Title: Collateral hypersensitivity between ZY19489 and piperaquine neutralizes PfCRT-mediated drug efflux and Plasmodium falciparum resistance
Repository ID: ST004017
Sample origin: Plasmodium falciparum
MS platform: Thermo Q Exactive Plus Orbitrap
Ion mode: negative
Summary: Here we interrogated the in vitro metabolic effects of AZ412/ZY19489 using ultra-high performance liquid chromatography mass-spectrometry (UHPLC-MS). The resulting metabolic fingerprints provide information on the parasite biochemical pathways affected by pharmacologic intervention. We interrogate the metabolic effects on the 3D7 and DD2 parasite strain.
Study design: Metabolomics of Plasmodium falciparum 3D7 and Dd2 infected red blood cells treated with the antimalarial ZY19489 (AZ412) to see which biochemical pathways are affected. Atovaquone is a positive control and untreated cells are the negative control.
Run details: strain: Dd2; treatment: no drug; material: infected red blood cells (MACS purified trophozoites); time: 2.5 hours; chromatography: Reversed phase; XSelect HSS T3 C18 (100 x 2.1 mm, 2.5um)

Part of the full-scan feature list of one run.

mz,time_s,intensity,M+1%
204.994,860,1.1e5,-
176.917,860,1.0e5,-
175.024,860,9.3e4,-
546.856,860,9.1e4,-
183.978,860,8.5e4,-
392.874,860,8.2e4,-
174.974,860,7.3e4,-
140.967,861,2.7e5,-
131.994,861,1.9e5,-
184.974,861,1.6e5,-
470.870,861,1.3e5,-
142.963,861,1.2e5,-
216.909,861,9.1e4,-
202.002,861,7.8e4,-
294.906,861,2.2e5,-
284.114,861,9.0e4,-
203.998,861,7.6e4,-
558.065,862,9.1e4,-
199.061,862,2.1e5,10
344.030,862,1.8e5,-
194.997,862,6.7e4,-
228.052,864,6.7e4,-
174.973,864,1.3e5,-
176.936,865,3.4e5,-
396.038,865,2.1e5,-
352.900,865,1.3e5,-
155.068,865,9.4e4,-
338.989,865,5.4e5,6
474.034,865,3.4e5,9
440.133,865,3.2e5,19
173.046,865,1.3e5,-
514.953,865,1.2e5,-
155.069,865,1.2e5,-
213.113,865,9.3e4,-
219.563,865,9.2e4,-
616.097,865,6.9e4,-
205.072,866,1.7e5,-
176.926,866,1.4e5,-
208.062,866,1.0e5,-
334.958,867,6.1e5,9
112.041,867,1.7e5,-
518.903,867,1.5e5,-
137.061,867,9.5e4,-
191.056,867,8.2e4,-
256.971,867,7.4e4,-
173.009,868,4.1e5,7
192.972,868,1.4e5,-
157.076,868,8.8e4,-
203.056,868,2.5e5,11
260.150,868,2.0e5,-
153.056,868,1.7e5,-
194.967,868,9.0e4,-
200.129,869,2.3e5,11
268.192,869,1.3e5,18
240.124,870,8.4e4,-
156.067,870,1.1e5,-
189.077,871,5.4e5,9
152.019,871,2.7e5,-
630.275,871,1.4e5,25
127.077,871,9.9e4,-
185.082,871,2.4e5,11
160.936,871,9.9e4,-
133.009,871,7.9e4,-
153.016,872,3.6e5,-
179.015,872,8.4e4,-
168.981,873,9.2e4,-
211.098,873,3.6e5,13
199.098,874,9.8e4,-
523.990,874,8.9e4,-
224.057,874,8.1e4,-
427.020,874,7.1e4,-
161.082,874,5.1e5,8
452.953,874,1.9e5,-
195.027,874,1.1e5,-
281.122,874,9.8e4,-
623.969,874,8.6e4,-
777.952,874,7.7e4,-
853.053,874,6.7e4,-
448.005,875,9.1e4,-
401.016,876,3.1e5,13
201.094,876,7.6e4,-
185.046,876,7.2e4,-
183.066,877,7.0e4,-
194.030,878,1.1e5,-
219.028,878,1.1e5,-
262.038,878,8.4e4,-
258.101,878,7.2e4,-
115.077,879,2.5e5,-
189.094,879,2.4e5,-
303.084,879,1.4e5,-
191.090,879,9.8e4,-
251.112,879,9.6e4,-
259.097,879,8.7e4,-
244.119,879,8.5e4,-
286.239,879,5.3e5,19
175.061,880,1.1e5,-
415.355,880,3.5e5,27
261.096,880,8.3e4,-
304.079,881,3.1e5,11
480.043,881,7.3e4,-
199.061,882,2.3e5,11
287.078,883,1.2e5,-
317.099,884,1.2e5,-
143.047,885,7.3e4,-
219.087,886,1.6e5,-
259.166,886,7.7e4,-
196.976,886,2.5e5,-
289.068,886,1.5e5,-
272.114,887,3.8e5,12
228.124,887,3.3e5,14
410.028,887,1.6e5,-
158.082,888,1.9e5,-
219.087,888,1.7e5,-
182.989,888,1.5e5,-
377.136,888,1.1e5,39
248.024,888,7.4e4,-
157.051,889,2.8e5,8
167.108,889,8.2e4,-
113.061,889,7.3e4,-
232.156,889,6.2e5,-
196.062,890,8.3e4,-
598.052,891,9.3e4,-
303.084,891,2.5e5,11
198.077,892,5.2e5,-
217.003,892,3.0e5,-
355.261,895,2.8e5,20
205.072,895,2.2e5,-
313.130,895,7.0e4,-
226.109,896,7.3e4,-
300.182,896,8.6e4,-
343.140,897,4.0e5,17
224.057,897,9.4e4,-
341.245,897,7.6e4,-
333.112,897,1.5e5,-
208.134,898,5.3e5,15
244.156,899,1.6e5,14
133.009,899,8.7e4,-
178.018,899,7.8e4,-
217.072,900,5.5e5,10
270.135,900,2.2e5,17
195.027,900,1.7e5,-
238.038,900,1.2e5,-
304.177,900,1.1e5,-
151.023,900,1.1e5,-
179.015,900,1.0e5,-
239.034,900,9.8e4,-
160.935,900,7.8e4,-
219.028,901,1.7e5,-
302.161,901,1.3e5,17
263.035,901,1.1e5,-
243.171,901,9.8e4,-
169.048,902,7.7e4,-
184.098,902,1.2e5,-
226.996,903,1.4e5,-
261.042,903,1.0e5,-
210.077,903,9.5e4,-
159.030,903,7.6e4,-
218.031,904,2.3e5,-
220.027,904,2.0e5,-
151.020,904,2.0e5,-
197.023,904,1.8e5,-
262.038,904,1.7e5,-
221.023,904,1.6e5,-
217.035,904,1.3e5,-
219.031,904,9.6e4,-
127.001,904,9.0e4,-
132.013,904,6.8e4,-
219.087,904,1.7e5,-
289.166,905,3.5e5,-
194.031,905,1.8e5,-
196.026,905,1.8e5,-
224.057,905,1.6e5,-
150.024,905,1.5e5,-
462.068,905,1.2e5,-
131.014,905,9.2e4,-
169.087,905,4.9e5,9
213.077,905,8.5e4,-
275.150,906,9.0e4,-
343.140,907,6.2e5,17
333.112,907,2.2e5,19
385.187,907,6.9e4,-
138.020,908,1.0e5,-
369.590,908,9.2e4,30
293.140,908,7.4e4,-
286.239,909,5.9e5,20
129.056,909,3.4e5,9
284.114,909,2.2e5,14
187.061,909,1.8e5,-
202.109,909,8.2e4,-
183.103,909,7.1e4,-
457.245,910,1.9e5,29
277.130,910,6.7e4,-
246.120,911,2.5e5,-
392.266,911,1.1e5,-
175.061,911,8.4e4,-
265.127,911,6.2e5,9
245.120,911,7.2e4,-
718.306,911,6.8e4,-
388.271,912,6.7e5,20
319.213,912,6.3e5,19
